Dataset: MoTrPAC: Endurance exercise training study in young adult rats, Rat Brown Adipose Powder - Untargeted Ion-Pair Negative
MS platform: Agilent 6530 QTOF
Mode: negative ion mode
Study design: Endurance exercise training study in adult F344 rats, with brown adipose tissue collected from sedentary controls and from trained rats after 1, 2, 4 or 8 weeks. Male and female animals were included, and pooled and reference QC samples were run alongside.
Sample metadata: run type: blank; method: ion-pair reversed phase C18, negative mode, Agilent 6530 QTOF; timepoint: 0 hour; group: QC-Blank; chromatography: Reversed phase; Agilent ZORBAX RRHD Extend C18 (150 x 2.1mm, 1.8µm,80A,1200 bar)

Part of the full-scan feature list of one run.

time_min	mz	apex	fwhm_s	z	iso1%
1.54	442.978	1.5e3	17	-	-
1.54	642.952	1.4e3	12	-	-
1.54	566.972	1.4e3	13	-	-
1.55	655.012	1.6e3	12	-	-
1.55	564.979	1.6e3	12	-	-
1.55	559.967	1.2e3	13	-	-
1.57	660.931	1.6e3	11	-	-
1.57	702.928	1.6e3	12	-	-
1.57	577.937	1.4e3	15	-	-
1.57	366.993	1.3e3	13	-	-
1.59	352.946	3.2e3	44	-	-
1.59	542.957	1.8e3	8	-	-
1.59	628.876	1.6e3	11	-	-
1.59	654.923	1.4e3	15	-	-
1.59	630.875	1.4e3	9	-	-
1.59	466.972	1.3e3	16	-	-
1.59	284.991	1.2e3	19	-	-
1.59	484.979	1.2e3	5	-	-
1.60	524.979	1.5e3	14	-	-
1.60	636.890	1.4e3	15	-	-
1.60	736.922	1.4e3	17	-	-
1.60	378.983	1.2e3	31	-	-
1.62	343.995	2.9e3	18	-	-
1.62	347.010	1.8e3	28	-	-
1.62	530.905	1.7e3	16	-	-
1.62	420.998	1.3e3	14	-	-
1.62	296.185	1.2e3	8	-	-
1.64	536.914	2.5e3	6	-	-
1.64	716.949	2.1e3	14	-	-
1.64	622.972	2.0e3	25	-	-
1.64	612.897	1.7e3	11	-	-
1.64	238.970	1.4e3	17	-	-
1.64	237.973	1.3e3	27	-	-
1.64	750.901	1.2e3	12	-	-
1.64	500.984	1.2e3	9	-	-
1.64	704.971	1.2e3	7	-	-
1.65	658.936	2.7e3	9	-	-
1.65	270.942	2.2e3	38	-	-
1.65	564.986	2.2e3	18	-	-
1.65	354.944	1.6e3	16	-	-
1.65	778.918	1.6e3	16	-	-
1.65	816.927	1.5e3	13	-	-
1.65	484.973	1.4e3	5	-	-
1.65	818.919	1.4e3	10	-	-
1.65	724.967	1.3e3	8	-	-
1.65	709.019	1.2e3	10	-	-
1.67	334.977	3.5e3	36	-	-
1.67	176.988	2.0e3	45	-	-
1.67	448.996	1.8e3	19	-	-
1.67	682.948	1.7e3	6	-	-
1.67	327.037	1.5e3	42	-	-
1.69	376.922	2.2e3	89	-	-
1.69	740.942	2.1e3	17	-	-
1.69	556.879	1.7e3	14	-	-
1.70	716.891	2.1e3	12	-	-
1.70	432.955	1.7e3	24	-	-
1.70	258.992	1.4e3	21	-	-
1.70	822.934	1.3e3	16	-	-
1.70	642.956	1.3e3	12	-	-
1.70	760.953	1.2e3	13	-	-
1.70	568.925	1.2e3	8	-	-
1.70	402.977	1.2e3	17	-	-
1.72	550.889	3.8e3	51	-	-
1.72	536.908	2.6e3	14	-	-
1.72	410.939	2.3e3	25	-	-
1.72	630.865	1.5e3	12	-	-
1.74	600.953	2.8e3	22	-	-
1.74	370.920	2.7e3	17	-	-
1.74	522.968	2.6e3	45	-	-
1.74	604.971	2.2e3	42	-	-
1.74	358.946	1.7e3	13	-	-
1.74	638.885	1.4e3	21	-	-
1.74	509.015	1.3e3	9	-	-
1.74	574.848	1.3e3	8	-	-
1.74	429.013	1.2e3	25	-	-
1.74	854.912	1.2e3	14	-	-
1.75	452.915	2.7e3	43	-	-
1.75	428.932	2.6e3	52	-	-
1.75	528.902	2.4e3	38	-	-
1.75	816.914	1.9e3	12	-	-
1.75	709.014	1.7e3	5	-	-
1.75	119.947	1.3e3	22	-	-
1.75	474.870	1.2e3	8	-	-
1.77	440.966	2.7e3	41	-	-
1.77	669.004	1.7e3	9	-	-
1.77	212.921	1.4e3	19	-	-
1.77	832.917	1.3e3	8	-	-
1.77	386.884	1.2e3	20	-	-
1.79	494.936	3.0e3	91	-	-
1.79	538.936	2.0e3	6	-	-
1.79	704.976	1.4e3	6	-	-
1.79	493.026	1.4e3	9	-	-
1.79	398.877	1.2e3	6	-	-
1.79	656.839	1.2e3	10	-	-
1.79	810.841	1.2e3	13	-	-
1.80	393.052	2.4e3	9	-	-
1.80	358.951	2.0e3	28	-	-
1.80	682.956	1.8e3	29	-	-
1.80	276.941	1.7e3	42	-	-
1.80	557.057	1.6e3	9	-	-
1.80	620.932	1.5e3	12	-	-
1.80	686.977	1.4e3	9	-	-
1.82	311.050	2.1e3	7	-	-
1.82	578.939	1.8e3	13	-	-
1.82	475.054	1.7e3	8	-	-
1.82	448.900	1.5e3	14	-	-
1.82	292.925	1.2e3	21	-	-
1.84	551.037	1.9e3	13	-	-
1.84	581.988	1.4e3	38	-	-
1.84	511.016	1.3e3	24	-	-
1.85	468.886	1.7e3	53	-	-
1.85	780.942	1.4e3	7	-	-
1.85	602.968	1.4e3	12	-	-
1.87	680.958	3.2e3	41	-	-
1.90	698.930	3.2e3	31	-	-
1.90	610.904	3.2e3	41	1	44
1.90	477.962	1.9e3	23	-	-
1.90	730.843	1.7e3	22	-	-
1.90	657.954	1.5e3	26	-	-
1.90	418.934	1.5e3	12	-	-
1.90	635.889	1.4e3	9	-	-
1.92	674.941	3.6e3	44	-	-
1.92	774.916	2.2e3	47	-	-
1.92	375.996	2.2e3	67	-	-
1.92	646.986	2.2e3	12	-	-
1.92	744.990	2.0e3	41	-	-
1.92	535.913	1.5e3	18	-	-
1.92	659.938	1.4e3	35	-	-
1.92	430.930	1.3e3	15	-	-
1.94	475.971	2.8e3	59	-	-
1.94	650.846	1.6e3	26	-	-
1.94	354.941	1.5e3	19	-	-
1.94	384.919	1.4e3	12	-	-
1.95	594.935	2.6e3	44	1	46
1.95	639.976	2.6e3	45	-	-
1.95	596.950	2.6e3	43	-	-
1.95	772.912	2.4e3	42	-	-
1.95	399.984	2.3e3	71	-	-
1.95	538.931	1.9e3	42	-	-
1.95	721.978	1.9e3	33	-	-
1.95	593.940	1.5e3	27	-	-
1.95	563.986	1.5e3	27	-	-
1.95	622.928	1.4e3	10	-	-
1.95	693.914	1.4e3	18	-	-
1.97	587.004	3.2e3	62	-	-
1.97	628.872	2.4e3	35	-	-
1.97	499.987	1.6e3	41	-	-
1.97	642.967	1.6e3	11	-	-
1.97	796.885	1.6e3	29	-	-
1.97	814.854	1.2e3	10	-	-
1.99	218.006	3.1e3	57	-	-
1.99	540.001	2.7e3	44	-	-
1.99	634.951	2.6e3	61	-	-
1.99	210.923	2.5e3	57	-	-
1.99	532.979	2.3e3	56	-	-
1.99	617.918	2.1e3	32	-	-
1.99	219.978	2.1e3	35	-	-
1.99	235.978	2.1e3	84	-	-
1.99	458.925	1.9e3	34	-	-
1.99	540.979	1.8e3	16	-	-
1.99	856.923	1.7e3	44	-	-
1.99	780.925	1.7e3	12	-	-
1.99	477.973	1.5e3	30	-	-
1.99	752.901	1.4e3	13	-	-
1.99	551.886	1.3e3	18	-	-
1.99	450.088	1.3e3	13	-	-
2.00	518.950	3.7e3	45	-	-
2.00	696.921	3.0e3	37	-	-
2.00	564.986	2.8e3	36	-	-
2.00	778.989	2.8e3	31	-	-
2.00	714.886	2.7e3	44	1	51
2.00	756.943	2.6e3	36	-	-
2.00	460.909	2.6e3	30	-	-
2.00	370.917	2.3e3	28	-	-
2.00	798.954	2.2e3	25	-	-
2.00	710.884	2.1e3	23	-	-
2.00	638.878	2.0e3	30	-	-
2.00	214.859	1.9e3	58	-	-
2.00	409.040	1.8e3	47	-	-
2.00	709.020	1.8e3	24	-	-
2.00	231.979	1.7e3	20	-	-
2.00	522.962	1.6e3	9	-	-
2.00	656.843	1.5e3	10	-	-
2.00	572.939	1.5e3	21	-	-
2.00	836.931	1.4e3	17	-	-
2.00	570.921	1.2e3	14	-	-
2.02	374.927	3.6e3	39	-	-
2.02	223.020	2.4e3	41	-	-
2.02	457.998	2.3e3	44	-	-
2.02	778.924	2.2e3	32	-	-
2.02	676.936	1.9e3	29	-	-
2.02	577.940	1.5e3	66	-	-
2.02	790.938	1.4e3	13	-	-
2.02	568.934	1.3e3	15	-	-
2.02	818.924	1.3e3	5	-	-
2.02	860.924	1.3e3	20	-	-
2.02	118.928	1.2e3	36	-	-
2.02	699.916	1.2e3	11	-	-
2.03	662.987	3.7e3	41	-	-
2.03	217.854	3.3e3	59	-	-
2.03	530.900	2.2e3	24	1	52
2.03	790.879	2.2e3	49	-	-
2.03	470.882	2.1e3	36	-	-
2.03	762.962	2.1e3	35	-	-
2.03	660.939	1.9e3	24	-	-
2.03	726.989	1.9e3	11	-	-
2.03	672.935	1.8e3	33	-	-
2.03	662.937	1.7e3	18	-	-
2.03	700.915	1.7e3	10	-	-
2.03	798.888	1.7e3	7	-	-
2.03	346.296	1.6e3	42	-	-
2.03	659.943	1.5e3	13	-	-
2.03	590.793	1.5e3	11	-	-
2.03	960.966	1.4e3	26	-	-
2.03	636.964	1.4e3	18	-	-
2.03	398.871	1.4e3	15	-	-
2.03	492.826	1.3e3	12	-	-
2.03	878.888	1.2e3	9	-	-
2.05	394.961	3.9e3	76	-	-
2.05	608.907	3.7e3	21	-	-
2.05	554.873	3.5e3	46	1	38
2.05	618.912	3.3e3	22	-	-
2.05	536.902	3.0e3	18	-	-
2.05	650.931	2.8e3	56	-	-
2.05	636.876	2.7e3	30	-	-
2.05	708.880	2.5e3	33	-	-
2.05	456.931	2.5e3	38	-	-
2.05	454.896	2.5e3	19	-	-
2.05	792.889	2.2e3	35	1	60
2.05	694.907	2.1e3	26	-	-
2.05	776.908	1.8e3	38	-	-
2.05	838.946	1.7e3	34	-	-
2.05	438.966	1.6e3	30	-	-
2.05	669.006	1.6e3	29	-	-
2.05	542.913	1.5e3	32	-	-
2.05	880.949	1.5e3	12	-	-
2.05	742.948	1.4e3	10	-	-
2.05	872.881	1.3e3	21	-	-
2.05	561.959	1.3e3	9	-	-
2.05	502.999	1.2e3	12	-	-
2.07	632.889	3.5e3	40	-	-
2.07	436.947	3.1e3	55	-	-
2.07	634.886	3.0e3	48	-	-
2.07	710.878	2.8e3	31	1	46
2.07	814.934	2.7e3	46	-	-
2.07	785.005	2.6e3	21	-	-
2.07	816.927	2.6e3	32	-	-
2.07	173.013	2.2e3	53	-	-
2.07	626.877	2.2e3	46	1	44
2.07	620.929	1.9e3	16	-	-
2.07	432.950	1.8e3	28	-	-
2.07	372.888	1.7e3	8	-	-
2.07	540.927	1.6e3	31	-	-
2.07	542.989	1.5e3	24	-	-
2.07	462.125	1.5e3	29	-	-
2.07	471.969	1.3e3	10	-	-
2.07	750.909	1.2e3	18	-	-
2.07	526.905	1.2e3	5	-	-
2.07	812.853	1.2e3	6	-	-
2.08	614.983	3.8e3	38	-	-
2.08	692.909	3.2e3	35	-	-
2.08	696.986	3.2e3	37	-	-
2.08	416.937	3.0e3	36	-	-
2.08	472.867	2.9e3	21	-	-
2.08	722.971	2.9e3	34	1	43
2.08	738.949	2.6e3	19	-	-
2.08	716.886	2.5e3	9	-	-
2.08	612.903	2.2e3	31	-	-
2.08	740.943	2.2e3	47	-	-
2.08	575.951	1.9e3	45	-	-
2.08	804.974	1.9e3	26	-	-
2.08	551.031	1.7e3	28	-	-
2.08	780.943	1.6e3	17	-	-
2.08	854.914	1.5e3	10	-	-
2.08	520.964	1.5e3	45	-	-
2.08	822.945	1.3e3	14	-	-
2.08	358.945	1.2e3	7	-	-
2.10	644.985	3.4e3	37	-	-
2.10	450.920	3.1e3	46	-	-
2.10	802.976	3.0e3	42	-	-
2.10	878.962	2.8e3	26	-	-
2.10	410.940	2.7e3	71	-	-
2.10	690.910	2.5e3	34	-	-
2.10	478.879	2.5e3	32	-	-
2.10	546.019	2.4e3	25	-	-
2.10	314.872	2.3e3	67	-	-
2.10	678.952	2.1e3	44	-	-
2.10	654.842	2.0e3	20	-	-
2.10	718.879	1.9e3	10	-	-
2.10	554.969	1.8e3	34	-	-
2.10	884.977	1.8e3	26	-	-
2.10	474.860	1.7e3	35	-	-
2.10	732.845	1.6e3	8	-	-
2.10	440.967	1.5e3	26	-	-
2.10	735.933	1.4e3	13	-	-
2.12	658.942	3.8e3	50	-	-
2.12	716.954	3.4e3	32	-	-
2.12	469.030	3.1e3	31	-	-
2.12	512.932	3.0e3	48	-	-
2.12	481.987	2.7e3	47	-	-
2.12	560.967	2.6e3	33	-	-
2.12	556.871	2.4e3	27	-	-
2.12	514.949	2.4e3	41	-	-
2.12	490.832	2.0e3	22	-	-
2.12	896.921	1.7e3	8	-	-
2.12	898.929	1.6e3	49	-	-
2.12	568.929	1.6e3	8	-	-
2.12	760.956	1.6e3	20	-	-
2.12	860.991	1.6e3	40	-	-
2.12	553.972	1.6e3	25	-	-
2.12	560.883	1.5e3	25	-	-
2.12	212.918	1.5e3	22	-	-
2.12	794.878	1.5e3	41	-	-
2.12	602.974	1.3e3	13	-	-
2.13	738.959	2.8e3	7	-	-
2.13	550.952	2.6e3	79	-	-
2.13	820.950	1.9e3	47	-	-
2.13	529.918	1.8e3	22	-	-
2.13	880.962	1.6e3	15	-	-
2.13	657.951	1.5e3	6	-	-
2.13	580.935	1.5e3	15	-	-
2.13	401.977	1.4e3	24	-	-
2.13	384.923	1.3e3	13	-	-
2.15	734.926	3.4e3	52	-	-
2.15	234.866	2.2e3	23	-	-
2.15	370.922	1.9e3	26	-	-
2.15	552.948	1.9e3	68	-	-
2.15	718.956	1.8e3	17	-	-
2.15	218.853	1.7e3	29	-	-
2.15	636.973	1.4e3	12	-	-
2.15	389.968	1.4e3	36	-	-
2.15	611.912	1.3e3	9	-	-
2.15	232.976	1.2e3	12	-	-
2.15	458.994	1.2e3	10	-	-
2.15	613.908	1.2e3	27	-	-
2.17	189.097	3.7e3	8	-	-
2.17	451.076	2.8e3	11	-	-
2.17	715.961	1.9e3	58	-	-
2.17	365.058	1.7e3	7	-	-
2.17	539.103	1.7e3	7	-	-
2.17	384.148	1.2e3	23	-	-
2.18	429.091	3.4e3	9	-	-
2.18	698.094	2.8e3	22	-	-
2.18	457.098	2.5e3	7	-	-
2.18	469.038	2.4e3	13	-	-
2.18	551.050	2.2e3	6	-	-
2.18	478.978	1.9e3	27	-	-
2.18	704.115	1.8e3	17	-	-
2.18	446.905	1.5e3	16	-	-
2.18	810.023	1.4e3	8	-	-
2.18	549.055	1.3e3	6	-	-
2.18	646.997	1.2e3	17	-	-
2.18	546.131	1.2e3	5	-	-
2.20	347.086	3.6e3	10	-	-
2.20	798.068	2.3e3	19	-	-
2.20	471.166	1.9e3	5	-	-
2.20	506.183	1.9e3	7	-	-
2.20	635.172	1.9e3	5	-	-
2.20	271.099	1.7e3	5	-	-
2.20	629.153	1.6e3	5	-	-
2.20	728.026	1.4e3	7	-	-
2.20	793.161	1.4e3	7	-	-
2.20	692.077	1.3e3	7	-	-
2.20	611.072	1.3e3	5	-	-
2.20	982.992	1.3e3	7	-	-
2.22	382.117	3.8e3	8	-	-
2.22	535.196	3.4e3	7	-	-
2.22	716.066	3.4e3	10	1	41
2.22	295.204	2.6e3	6	-	-
2.22	371.190	2.4e3	5	-	-
2.22	617.199	2.2e3	6	-	-
2.22	533.081	2.2e3	8	-	-
2.22	615.084	1.9e3	7	-	-
2.22	780.097	1.8e3	16	-	-
2.22	553.170	1.8e3	6	-	-
2.22	711.158	1.7e3	6	-	-
2.22	611.182	1.6e3	6	-	-
2.22	377.102	1.5e3	6	-	-
2.22	730.014	1.5e3	4	-	-
2.22	691.071	1.5e3	5	-	-
2.22	447.063	1.4e3	6	-	-
2.22	736.038	1.4e3	5	-	-
2.22	612.011	1.3e3	7	-	-
2.22	390.965	1.2e3	43	-	-
2.22	722.085	1.2e3	5	-	-
2.23	633.955	2.1e3	37	-	-
2.23	559.964	1.9e3	17	-	-
2.23	672.027	1.7e3	6	-	-
2.23	293.090	1.7e3	7	-	-
2.23	812.018	1.6e3	18	-	-
2.23	874.056	1.6e3	18	-	-
2.23	695.996	1.4e3	16	-	-
2.23	593.106	1.2e3	6	-	-
2.25	513.947	1.5e3	6	-	-
2.25	792.893	1.3e3	8	-	-
2.25	654.032	1.3e3	7	-	-
2.25	572.029	1.3e3	6	-	-
2.27	115.921	1.7e3	50	-	-
2.27	392.854	1.6e3	39	-	-
2.27	522.972	1.5e3	8	-	-
